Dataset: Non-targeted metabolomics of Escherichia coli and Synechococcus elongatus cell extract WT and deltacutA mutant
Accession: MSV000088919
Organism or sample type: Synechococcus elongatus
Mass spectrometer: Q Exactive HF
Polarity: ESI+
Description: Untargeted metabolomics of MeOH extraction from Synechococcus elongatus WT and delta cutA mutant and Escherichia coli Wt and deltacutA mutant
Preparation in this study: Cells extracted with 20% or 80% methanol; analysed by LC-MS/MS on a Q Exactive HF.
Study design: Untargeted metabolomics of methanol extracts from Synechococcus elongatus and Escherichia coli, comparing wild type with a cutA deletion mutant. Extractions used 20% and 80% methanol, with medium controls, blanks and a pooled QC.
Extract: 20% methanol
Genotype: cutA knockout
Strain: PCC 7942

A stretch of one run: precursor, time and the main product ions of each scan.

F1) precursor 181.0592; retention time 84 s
# HIGH [above 20% of base peak]
181.0592 / 152.0566 / 153.0645
# LOW [below 5%]
141.0405

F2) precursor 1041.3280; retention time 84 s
# HIGH [above 20% of base peak]
247.1285 / 118.0865 / 72.0814
# MID [5-20%]
230.1015 / 184.0966 / 84.0450 / 261.7964
# LOW [below 5%]
633.7359

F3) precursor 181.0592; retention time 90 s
# HIGH [above 20% of base peak]
181.0593 / 152.0566 / 153.0644
# LOW [below 5%]
135.0997

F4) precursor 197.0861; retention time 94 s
# HIGH [above 20% of base peak]
197.0861 / 182.0628
# MID [5-20%]
181.0596 / 166.0682
# LOW [below 5%]
154.9818 / 153.0614

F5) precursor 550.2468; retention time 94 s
# HIGH [above 20% of base peak]
550.2465 / 518.2189 / 216.8574 / 282.1295 / 259.0789 / 208.0944
# MID [5-20%]
164.0678 / 444.1838 / 166.0833 / 291.1051 / 474.1949 / 303.3417 / 303.3097
# LOW [below 5%]
217.0593 / 198.9225

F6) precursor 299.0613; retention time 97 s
# HIGH [above 20% of base peak]
299.0609 / 283.0287
# MID [5-20%]
285.0277 / 73.0472
# LOW [below 5%]
227.0721 / 65.8839 / 70.0982

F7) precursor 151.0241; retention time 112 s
# HIGH [above 20% of base peak]
133.0348 / 98.9846 / 151.0243 / 128.0199 / 95.0862 / 103.0242 / 122.9840 / 121.0349
# MID [5-20%]
95.0495 / 97.0491 / 100.0247

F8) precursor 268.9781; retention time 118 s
# HIGH [above 20% of base peak]
268.9776
# MID [5-20%]
136.0615 / 221.0708
# LOW [below 5%]
177.0068 / 149.0123 / 152.0322 / 114.9373 / 137.0659

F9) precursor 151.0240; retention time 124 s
# HIGH [above 20% of base peak]
151.0242 / 133.0347 / 95.0863 / 81.0702
# MID [5-20%]
123.0798 / 89.0331

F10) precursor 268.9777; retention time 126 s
# HIGH [above 20% of base peak]
268.9772
# LOW [below 5%]
149.0124 / 136.0619 / 73.0472 / 247.8254

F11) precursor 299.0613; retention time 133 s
# HIGH [above 20% of base peak]
299.0613
# MID [5-20%]
283.0292 / 281.0534 / 158.0121 / 204.0172 / 186.0069 / 73.0473 / 140.0019 / 271.0952 / 266.9987
# LOW [below 5%]
265.0211 / 272.0787 / 276.7730 / 170.1596 / 146.9427

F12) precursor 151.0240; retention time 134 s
# HIGH [above 20% of base peak]
151.0239 / 133.0342 / 98.9842 / 95.0861 / 94.1145
